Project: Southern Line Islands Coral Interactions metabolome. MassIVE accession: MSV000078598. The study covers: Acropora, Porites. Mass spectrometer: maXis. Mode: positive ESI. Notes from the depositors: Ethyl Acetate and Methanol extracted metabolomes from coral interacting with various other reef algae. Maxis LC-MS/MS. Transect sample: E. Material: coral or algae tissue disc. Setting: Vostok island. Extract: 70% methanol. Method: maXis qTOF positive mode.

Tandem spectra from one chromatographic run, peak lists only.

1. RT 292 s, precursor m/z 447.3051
113.0630:73 133.0980:92 158.0995:67 159.1197:100 164.9388:73 173.0077:77 201.1695:94 205.1297:77 206.0686:88 213.1657:88 227.1441:85 252.9894:73 259.1714:69 261.1650:69 278.2048:88 298.0982:88 316.9186:79 316.9789:73 319.2437:83 321.3238:88 323.2211:90 333.9249:71 337.2491:81 341.2312:77 349.9482:77 354.9702:90 358.4096:100 368.0518:69 374.0480:79 384.0179:69 411.3125:90 411.8657:83 412.2778:75 412.9975:73 423.2860:79 429.1454:71

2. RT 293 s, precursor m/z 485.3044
114.0641:48 205.2009:43 243.1219:43 250.1514:47 250.1735:47 264.1454:33 266.0866:35 284.8537:35 295.1639:33 319.8485:38 325.2424:52 333.0962:44 333.2415:52 337.2574:41 338.2697:37 347.1502:37 350.8909:39 368.9000:43 383.1759:42 399.8929:34 408.3832:59 412.2857:91 413.2773:94 426.1326:40 428.8470:41 428.8857:38 430.2983:100 434.4060:42 446.8558:37 446.9568:39 448.3085:42 463.9893:36 466.3459:37 467.3350:36 470.3344:39 481.7682:33

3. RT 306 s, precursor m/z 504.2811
144.0824:75 173.1595:58 174.1141:60 185.1105:64 195.0958:85 198.0705:58 221.0363:73 221.0718:75 231.1722:64 233.1039:55 274.8255:53 289.1491:55 301.1573:71 313.2195:100 317.2090:56 318.1349:71 320.2577:73 323.1278:62 354.8574:51 358.1494:91 371.8338:49 373.0129:56 376.8784:80 385.8842:56 386.9053:95 395.8194:58 402.9072:78 406.8560:53 416.1703:47 418.4960:51 419.2496:60 422.0172:75 430.2962:55 464.1476:93 487.7451:55 489.2319:67

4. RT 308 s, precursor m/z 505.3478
99.0807:43 161.0491:47 189.0886:42 220.9335:46 221.1377:47 246.8014:38 278.8799:63 279.2057:39 280.1244:48 288.0918:38 295.1032:69 310.1390:41 318.2780:49 319.1343:60 323.1862:43 326.1448:52 351.1305:38 352.2017:49 363.8381:48 377.1503:58 390.7174:65 392.8092:51 396.9303:57 406.0027:46 408.8309:41 419.2429:46 424.0245:46 425.1483:59 430.8015:46 451.2391:43 451.8228:39 460.6653:47 484.8062:58 486.2444:100 502.2977:63 503.3000:81

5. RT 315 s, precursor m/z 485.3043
136.9601:14 158.0818:21 213.1539:14 231.2025:18 246.0788:17 258.1277:15 271.7754:17 296.1425:14 337.2548:23 338.2531:16 346.1236:15 354.2129:17 359.2464:14 370.8289:13 370.8673:14 390.3109:17 399.4549:21 402.0767:16 404.4588:14 412.2838:100 413.2396:14 413.2882:23 417.9466:19 430.2942:31 431.3018:24 434.1900:16 438.3555:21 446.0859:16 446.2246:21 457.9168:21 466.3198:15 467.3433:14 468.2344:18 474.4914:13 476.7746:17 483.2389:16

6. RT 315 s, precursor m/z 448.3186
105.0660:34 123.0760:39 135.1146:33 158.0768:30 189.1619:31 199.1448:38 209.1398:33 213.1644:46 215.1870:38 221.1221:34 223.0917:31 225.1715:33 227.1230:36 227.1454:42 229.1582:32 230.9242:32 238.1755:37 241.1860:38 243.1714:39 260.9204:35 277.0937:36 290.1653:33 294.2378:31 295.1910:31 309.2378:36 319.2478:100 331.1409:39 337.1110:53 337.2664:34 354.8448:47 382.2528:35 412.2706:55 412.2978:66 415.9105:35 428.8277:31 432.8887:35

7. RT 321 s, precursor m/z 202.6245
101.9497:23 109.0680:32 110.9754:27 111.0466:19 114.9521:16 114.9820:30 115.8480:9 139.0128:10 147.9181:8 156.0762:27 156.9776:28 159.9616:29 160.9651:32 161.0080:12 169.9555:21 170.9560:28 178.9719:21 180.9450:30 183.0658:53 184.0721:27 190.0579:27 201.0763:100

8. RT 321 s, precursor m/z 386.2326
98.9199:27 115.0887:29 127.0264:27 132.0780:18 134.0939:27 141.9995:23 166.0883:25 173.1332:25 183.0705:76 184.0748:24 184.1072:24 188.1148:23 193.0107:21 194.1267:19 201.0802:100 201.1298:20 205.0639:21 208.0531:28 219.0949:45 226.1251:25 226.1551:25 226.9519:20 237.0997:46 239.8832:20 240.9170:23 269.0163:25 285.1557:20 300.9016:23 304.1175:21 325.1307:19 327.8459:23 328.1559:18 328.2208:20 348.2001:19 363.2029:24 367.0746:20

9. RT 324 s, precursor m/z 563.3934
86.0426:68 164.9157:62 167.1392:57 171.0264:65 197.9866:67 249.1905:49 265.0972:57 268.8696:46 270.8804:44 274.8355:49 274.9279:48 290.9491:54 358.9598:44 359.1219:52 364.9729:43 374.9529:48 375.1611:49 376.8515:56 382.1362:44 405.9894:67 421.2449:46 429.2400:43 435.8049:44 436.1955:44 441.2732:46 449.2528:51 450.8488:51 452.9177:76 455.5392:38 469.0531:60 469.0833:67 469.8423:43 484.2351:40 516.8209:67 543.4345:75 553.4183:100

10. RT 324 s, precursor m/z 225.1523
64.0004:4 93.0686:31 98.9576:19 101.9483:34 107.0480:32 114.9565:26 120.9523:23 123.0826:23 138.9634:41 141.9593:28 144.0825:40 157.0875:29 166.9617:33 168.8961:34 171.1054:100 174.9835:25 181.9800:32 184.9617:27 184.9888:26 191.0087:10 192.8810:18 194.0049:31 194.0658:16 201.0622:29 207.9872:21 208.1394:25 212.9158:20 219.0789:28

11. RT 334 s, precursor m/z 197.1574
106.9891:35 110.0088:11 116.9776:30 121.0332:32 123.0782:27 131.9476:26 131.9637:28 133.9856:32 134.9411:34 135.1136:29 138.9547:59 139.0152:24 139.0550:12 139.9483:29 141.1257:17 142.0209:27 152.9540:29 153.0919:24 154.0094:33 156.9657:33 158.0092:23 158.9725:41 167.0671:18 168.9684:34 170.0204:17 174.9774:100 177.9987:32

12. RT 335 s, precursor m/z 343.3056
84.0129:9 91.0559:8 94.0080:7 95.0918:10 104.9845:8 109.1093:9 111.0803:7 123.0761:7 123.1158:7 133.0291:7 139.1092:7 140.1016:8 177.9431:6 183.1706:27 187.1145:9 191.9451:7 195.1794:8 201.0830:7 218.0815:7 219.1143:7 220.8974:9 222.8452:7 231.9599:7 234.1963:7 237.0988:6 240.2329:100 241.2357:29 244.2030:7 254.1145:11 261.9214:9 267.1754:8 270.8642:6 274.1893:10 280.8470:7 312.0373:7 334.7984:8

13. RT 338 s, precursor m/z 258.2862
111.0782:74 117.0703:55 119.0685:83 124.9979:98 145.0829:53 147.0964:94 150.9571:60 151.9859:62 153.0946:68 162.1294:100 162.9181:87 171.0291:70 171.1020:89 178.9828:79 181.0175:92 187.0955:89 191.0665:87 198.9176:81 200.1461:96 200.9332:72 201.0962:92 203.0228:66 207.0841:94 216.9387:96 218.9341:81 219.1026:43 235.9448:89 236.9517:43 253.8925:70 256.2065:70

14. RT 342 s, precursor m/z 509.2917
77.0521:38 153.0598:39 155.0757:54 165.0459:36 165.1252:35 167.1622:43 170.0670:45 184.1530:39 229.0977:38 236.1523:39 271.2668:34 276.9244:39 283.2397:34 293.2176:38 295.2181:35 308.1639:43 312.9691:36 339.1822:36 350.9238:42 367.8985:65 376.6772:42 386.8266:36 391.3139:41 395.8309:53 401.0991:39 415.9385:42 417.4377:42 433.3232:37 454.1379:42 461.2231:36 463.2642:37 467.2310:43 476.8914:35 477.1783:54 506.7481:55 507.2614:100

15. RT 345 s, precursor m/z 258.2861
87.0128:50 104.9988:61 127.0378:38 127.0692:44 127.9907:41 131.0827:44 133.0877:39 136.9230:41 145.0949:48 147.0862:59 147.1039:100 158.0920:38 159.0218:57 160.0475:15 160.1136:76 167.0029:40 174.0933:22 175.0610:30 180.1697:41 187.1037:67 187.1526:44 194.8764:40 197.1223:50 198.9289:51 204.0934:42 205.1325:59 207.0040:15 213.0786:39 216.8693:40 216.9308:35 217.0774:44 218.9465:35 219.0820:20 231.1240:39 232.2237:9 252.9451:32

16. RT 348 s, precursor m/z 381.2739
99.0428:66 108.0781:61 125.0580:47 126.8853:82 135.0777:45 136.0835:58 140.1581:82 151.1479:42 155.0313:68 168.9557:100 171.0638:66 172.0640:76 173.0732:50 174.0827:60 179.9613:53 187.0737:74 201.0849:68 214.8720:56 221.0809:58 226.0327:47 235.1323:58 238.8827:60 248.1691:71 251.1188:76 269.2093:66 270.0950:63 275.0567:45 281.1706:61 288.8922:42 293.1022:52 295.0682:79 310.3029:82 310.9098:42 311.1695:68 312.8676:60 324.1234:74

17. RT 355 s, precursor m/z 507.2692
114.0576:64 121.1011:56 129.0917:54 182.9693:46 195.1374:49 206.9750:68 208.9785:69 215.1694:45 218.9668:45 223.0886:52 226.9459:54 231.0481:44 232.0627:45 235.0954:45 243.1371:51 249.1134:55 261.2579:46 282.3061:46 290.1512:47 290.2126:56 291.0425:52 293.2075:47 301.9775:64 303.1638:49 307.1133:100 308.1396:59 319.9813:51 322.3482:80 338.2776:47 378.8398:59 397.1786:49 400.3940:47 412.2854:45 435.0320:52 444.2296:47 505.3349:56

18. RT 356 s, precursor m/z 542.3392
112.0747:12 113.0587:10 118.0737:10 121.0662:9 124.9912:13 125.1081:10 135.0569:10 146.0289:18 182.0230:12 184.0735:100 185.0781:12 201.1654:9 212.8839:14 250.2206:14 259.1328:9 276.8453:12 277.1070:12 278.2645:10 289.1405:10 298.1359:11 303.0636:12 312.8499:10 322.9670:11 341.8748:11 342.2245:10 359.0579:11 390.8342:12 391.8343:9 409.0752:10 411.6920:13 424.4701:9 437.1896:10 444.2552:10 451.4915:11 478.7368:10 539.5905:11

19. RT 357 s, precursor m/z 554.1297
199.0606:43 233.1171:41 236.1434:43 253.1305:46 282.9119:49 290.1484:46 291.1833:46 293.2111:50 305.2085:39 320.1865:39 348.0815:43 350.0936:64 350.2683:45 351.0824:100 352.0303:74 354.0419:63 354.0706:42 367.0862:46 368.0173:43 368.1738:38 372.8900:44 384.8957:60 391.3537:39 409.0736:40 431.4985:46 435.0946:41 439.2644:40 442.4320:41 450.1123:60 450.1644:43 453.0615:71 454.0797:46 501.1235:43 503.6976:39 519.8387:53 552.1875:41

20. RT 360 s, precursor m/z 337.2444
109.0631:50 109.0997:55 109.9692:55 111.0215:50 112.9952:49 117.0702:72 119.0836:57 120.0805:50 126.0660:62 127.0354:64 129.0497:45 134.9365:45 135.0784:53 162.9484:53 172.9343:53 176.9514:43 179.1504:57 185.0645:55 187.1035:43 197.0794:61 214.9681:42 215.0819:58 225.1058:65 229.9000:70 238.8733:53 247.1196:49 247.1603:42 251.1628:53 256.2923:47 265.1036:54 265.1782:100 267.9956:46 277.1665:53 280.1501:43 294.2412:49 294.9176:54

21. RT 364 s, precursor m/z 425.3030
123.0848:32 125.0179:24 126.9861:31 127.0332:27 129.0492:28 135.0036:24 135.0776:23 136.9229:21 140.9863:21 158.0468:28 182.0955:30 183.0017:27 185.0997:21 194.9096:20 205.1609:23 215.0904:100 215.1170:27 216.0876:26 217.1037:26 250.0380:23 259.2097:27 261.0748:22 268.0543:28 270.3271:20 293.1736:21 296.8828:22 309.1539:22 319.0053:22 321.2523:22 322.2341:25 329.1773:23 336.1580:23 337.9960:31 359.1936:20 377.2109:21 423.2341:24

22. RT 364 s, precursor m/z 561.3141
65.0556:30 104.1086:43 133.1048:27 137.0976:27 184.0695:25 204.1416:25 207.0639:25 243.1311:24 288.9800:29 289.1458:29 292.1657:35 298.9784:25 304.1559:33 307.1240:39 324.1304:28 325.1991:28 330.1168:28 343.2635:30 347.1872:28 350.9056:37 356.0208:27 374.2056:32 402.9592:25 416.5075:38 420.2651:26 425.8079:35 446.9860:28 472.8930:42 481.2876:25 496.1459:32 505.2275:100 506.2157:28 521.3192:25 530.2183:25 537.2673:35 558.3596:31

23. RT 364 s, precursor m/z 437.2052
97.0660:62 105.0762:58 154.0959:63 177.0547:85 185.1024:72 195.9084:75 205.0554:60 207.0954:60 223.1601:68 225.1059:88 241.1922:73 251.0902:85 251.9172:60 269.2156:68 280.9568:70 281.1537:80 303.1016:75 304.1559:85 307.0089:82 307.2356:68 319.9088:68 325.0627:70 326.9494:67 332.9834:77 347.9775:65 349.2670:63 366.8460:75 368.3495:63 368.8730:58 384.8683:83 392.8828:78 394.8658:88 402.0288:58 404.2707:62 407.1893:60 435.2623:100

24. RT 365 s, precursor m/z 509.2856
115.0872:85 121.0990:78 137.1372:59 139.1138:78 156.0838:66 164.9132:64 174.0931:61 193.0855:63 235.1443:56 240.0979:75 240.2781:58 246.1756:91 250.2520:63 277.0804:95 309.0628:75 310.2326:66 320.1474:71 335.1916:58 341.1747:100 361.3469:68 363.1690:81 368.3495:56 375.2651:61 377.8683:54 378.6696:63 403.7746:58 418.0117:54 429.9660:71 444.8845:68 457.0867:59 475.2331:54 491.2944:66 491.3782:69 494.3475:56 506.1753:63 506.2469:56

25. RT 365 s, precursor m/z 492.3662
99.0427:19 103.0742:28 142.9451:24 162.0883:19 165.1254:26 173.1295:25 184.0714:28 197.9137:19 208.0388:22 218.1960:24 225.2163:21 233.1130:27 236.1434:20 238.0466:25 247.1697:25 263.1951:20 283.2869:23 292.0671:23 292.8636:20 297.2086:24 301.1400:20 312.2924:24 315.1988:28 330.3036:100 330.3446:22 331.2895:29 378.8245:21 381.8444:25 401.1593:21 405.2517:24 408.8376:26 413.8673:20 415.2005:24 449.2443:23 476.3453:22 490.2948:23

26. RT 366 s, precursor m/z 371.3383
98.9715:9 109.1131:9 110.9754:12 117.0702:11 129.0851:11 131.0034:10 133.0979:8 138.0244:13 153.1265:12 154.9322:9 155.0263:11 156.0291:15 157.1848:14 158.9966:10 159.0368:10 174.9898:13 177.0058:12 178.0466:12 182.7918:10 193.0718:12 193.1298:10 193.1962:13 199.0269:8 208.0848:9 211.2058:10 229.8518:12 250.2462:12 258.2749:12 268.2638:100 269.2721:27 270.2682:13 281.0370:13 291.9685:14 293.0632:20 311.0571:12 335.1625:11

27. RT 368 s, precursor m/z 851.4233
155.0561:12 171.0290:22 235.0528:21 267.1980:15 287.1390:13 302.1391:17 364.2471:15 383.9826:18 389.1794:12 434.3062:23 435.3023:15 437.1930:100 438.2098:16 439.2311:19 455.1740:12 455.2165:14 459.9721:13 460.2923:18 469.1911:14 493.2198:21 502.1757:16 512.6802:14 517.1740:18 556.6725:16 569.2766:13 576.2930:14 594.2526:16 654.7153:20 705.8444:13 710.7176:14 724.0714:14 801.2618:13 808.0103:18 808.3083:12 820.1496:12 832.6569:12

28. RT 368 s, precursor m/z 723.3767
157.1000:32 191.0774:40 227.0631:40 309.2029:39 335.1698:33 341.1776:51 343.0350:37 345.1431:43 359.9485:47 381.1952:32 418.2519:43 437.1972:100 437.2395:56 438.1936:37 439.2019:32 445.1407:33 449.1811:37 453.2524:33 511.1221:37 513.2256:35 526.7959:32 552.2765:42 562.2134:42 574.8891:33 584.7521:32 630.1688:52 631.2534:43 634.6584:43 637.4343:33 648.1166:46 649.0949:33 651.3127:45 657.2029:41 661.1376:40 671.6290:32 720.4661:42

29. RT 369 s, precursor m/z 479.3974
101.0595:27 111.0384:30 116.0732:100 117.0704:33 128.0718:27 140.0663:35 153.0897:36 158.0826:54 164.9210:31 193.1604:31 195.8696:30 205.0841:27 205.1297:28 212.0340:30 217.1567:26 246.2259:37 257.0770:34 269.2224:53 275.0271:27 278.0290:37 279.1053:26 292.3293:29 296.1428:43 301.0817:36 305.1671:32 306.1763:37 357.1523:34 362.1839:40 366.2215:27 377.3156:27 386.0880:27 387.1172:29 415.1198:31 420.3236:40 421.3111:37 424.3392:26

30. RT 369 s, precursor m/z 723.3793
138.9708:71 223.1038:94 226.9523:67 274.9545:52 282.2196:48 330.2003:100 335.1664:52 341.1873:52 343.1754:81 347.0948:58 358.4211:71 387.2190:58 424.1793:60 437.1983:54 438.2018:58 442.9978:87 455.1701:54 472.9800:58 477.7578:71 480.8340:85 495.5967:79 530.7919:50 536.4977:81 548.1592:63 561.2939:50 562.3129:63 576.7618:56 577.5268:85 579.2356:56 580.3235:54 597.2601:52 601.2651:62 643.2822:67 692.2055:73 703.1983:58 720.0394:58

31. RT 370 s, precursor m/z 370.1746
107.0832:23 131.0008:21 147.0277:28 149.0995:23 156.0330:22 158.9892:21 162.0834:22 164.0200:30 167.1059:33 173.1283:24 191.1546:25 192.1135:25 192.9973:22 200.0364:27 207.0269:22 208.1092:38 210.1227:25 219.0512:24 228.0540:28 237.0591:24 243.0339:21 258.2768:37 279.1253:25 289.1370:96 291.9008:29 293.0556:100 307.2185:22 309.1122:26 310.8362:23 311.0610:42 312.3751:27 341.1815:98 356.2352:22 359.2505:23 361.1620:23 368.2645:22

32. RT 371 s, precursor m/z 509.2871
121.0641:80 135.0779:75 185.0405:64 186.0925:84 210.1344:100 219.1382:87 220.9361:71 252.1262:65 276.8159:64 276.8755:69 278.2218:67 279.1188:89 279.1654:87 281.1342:67 294.1666:80 305.9432:76 333.0893:65 339.1575:78 343.3416:64 359.1942:67 365.0344:84 370.2013:85 371.1938:64 373.0060:69 385.3182:87 389.2821:76 389.9460:82 397.1716:71 415.2013:73 435.0290:95 446.0489:73 454.1986:84 477.1808:71 492.1956:67 506.3233:71 507.2951:69

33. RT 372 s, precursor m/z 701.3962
129.0604:73 133.0867:56 135.1203:53 149.1288:44 151.1114:48 153.0947:44 173.0928:62 175.1432:43 177.1239:54 187.1494:100 188.2108:77 215.1816:54 225.1690:48 229.1617:43 241.1957:59 245.2246:49 267.2090:56 268.2135:49 269.2292:52 286.3205:52 347.1877:68 377.2695:54 378.0276:54 421.2579:54 429.3273:48 431.2099:54 433.8300:56 434.2198:66 438.9857:48 515.4653:59 554.2249:47 561.2991:52 574.3699:46 585.6245:56 591.6606:44 699.3755:61

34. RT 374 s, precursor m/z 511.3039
98.9795:40 107.0564:45 198.0820:38 208.9875:36 219.1292:35 230.2414:38 233.1163:38 236.8262:49 243.0009:53 263.1179:35 264.9775:46 267.0551:61 277.1172:37 278.2315:52 295.1914:35 299.0475:52 301.1714:38 309.1961:38 314.2104:37 315.0895:52 332.0184:38 333.1472:45 335.2175:48 339.8174:61 341.8935:37 346.8056:43 349.2711:52 351.9058:44 355.3379:48 355.7395:45 356.8289:44 375.2462:42 423.1797:39 463.2388:42 477.1793:44 509.2713:100

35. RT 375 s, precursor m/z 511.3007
156.9576:73 164.9156:58 167.9970:61 185.0292:65 208.9928:81 211.1998:60 216.0373:73 224.9803:68 236.0759:69 243.2891:76 249.1385:58 253.1410:69 257.0574:58 259.2094:58 263.0625:100 277.1497:60 283.1896:58 287.3141:66 289.1422:76 292.1519:73 293.1733:58 332.8633:68 335.1221:71 348.8651:76 356.9975:58 391.1919:84 397.1785:81 398.2184:81 409.1794:84 415.1028:94 421.1383:61 424.2974:71 454.2695:61 477.1828:66 496.2607:58 509.2109:61

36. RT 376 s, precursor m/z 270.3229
98.9793:7 105.0006:12 106.0781:10 107.0891:11 115.0737:12 115.1314:10 121.1032:11 131.0871:11 153.0303:18 154.9394:12 156.1716:20 157.1621:5 158.1918:100 159.1898:12 160.1932:11 172.0219:11 192.8835:15 205.9025:9 217.8430:7 219.0904:10 226.1220:10 226.1490:12 232.0898:8 248.0840:9 258.8506:9

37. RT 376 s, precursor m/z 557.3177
95.0838:100 109.0256:58 109.0984:55 125.1312:55 132.0642:53 152.1427:56 154.8626:56 177.1340:73 191.0002:60 196.0865:56 235.1319:60 239.2360:53 240.2377:69 240.9509:93 243.2922:67 245.1085:70 278.1512:70 287.2364:55 290.2023:66 291.1457:84 307.1829:62 313.2763:90 320.1933:58 321.1128:55 347.0789:71 348.0662:60 352.0390:81 352.0867:64 354.0342:66 361.1649:73 366.2245:59 433.6961:63 453.0612:59 476.7480:62 505.9688:55 555.3206:58

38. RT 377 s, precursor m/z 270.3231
100.9853:6 102.9468:13 106.9018:6 109.1067:6 110.0630:9 112.9909:7 136.1158:8 156.1739:24 156.9901:8 158.1293:9 158.1900:100 159.1144:11 159.1898:7 160.0673:11 172.0768:8 176.9804:8 179.9771:7 184.9859:7 189.0686:8 195.9974:6 196.0754:11 222.0552:5 226.1640:6 234.7567:9 234.9946:8 237.1107:8 238.0586:7 241.1085:8

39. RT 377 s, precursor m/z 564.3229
103.8900:12 104.1074:96 137.1324:13 146.9829:42 167.1056:12 171.1173:13 184.1233:14 242.2998:13 259.0813:14 267.1782:16 274.1922:12 279.1214:12 279.1646:12 289.1523:17 290.9522:11 306.7018:14 311.0988:11 311.1971:14 323.1777:12 341.2013:14 347.0496:12 360.0916:17 360.2691:16 370.9207:11 378.2201:12 420.3381:14 454.8636:13 461.2174:13 487.4107:12 502.7997:12 505.2303:100 506.2328:47 507.2542:15 561.2127:17 561.2991:51 562.3040:33

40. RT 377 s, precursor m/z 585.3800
101.0633:28 173.0782:22 185.1293:27 191.0690:20 206.0626:22 242.2967:31 246.0443:25 262.8463:21 263.1206:27 264.8961:21 287.1522:26 291.2035:22 294.9002:31 319.1898:27 319.2250:30 320.2397:25 322.2016:20 325.3424:28 342.0658:29 347.1942:24 354.2800:22 359.0311:22 360.9154:21 369.4387:27 410.7470:21 423.3052:100 424.3112:50 425.3188:21 430.8617:27 503.8088:23 557.3155:28 565.3081:21 567.1599:21 569.2284:21 583.2556:21 585.3725:22
